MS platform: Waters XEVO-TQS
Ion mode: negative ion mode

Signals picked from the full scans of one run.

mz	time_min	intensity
127.845	0.26	1.5e6
227.270	0.31	1.5e6
632.476	0.31	1.2e6
240.714	0.40	1.1e6
248.652	0.44	1.3e6
249.100	0.48	1.3e6
146.539	0.48	1.2e6
156.975	0.57	1.6e6
135.783	0.57	1.5e6
118.945	0.57	1.2e6
269.394	0.62	1.5e6
136.040	0.62	1.5e6
168.691	0.66	1.3e6
136.104	0.70	1.3e6
274.580	0.70	1.3e6
180.471	0.75	1.5e6
147.244	0.79	1.7e6
135.079	0.79	1.7e6
137.576	0.79	1.1e6
123.683	0.84	1.1e6
89.238	0.84	1.1e6
160.752	0.88	1.6e6
632.284	0.88	1.2e6
366.955	0.88	1.1e6
269.330	0.92	1.6e6
135.207	0.92	1.5e6
151.597	0.92	1.4e6
479.491	0.92	1.4e6
125.924	0.97	1.4e6
241.162	1.01	1.7e6
168.627	1.01	1.6e6
632.348	1.01	1.4e6
632.412	1.01	1.3e6
421.880	1.01	1.1e6
265.233	1.05	1.5e6
201.022	1.05	1.4e6
170.355	1.10	1.2e6
120.738	1.14	1.5e6
181.175	1.14	1.5e6
118.753	1.14	1.1e6
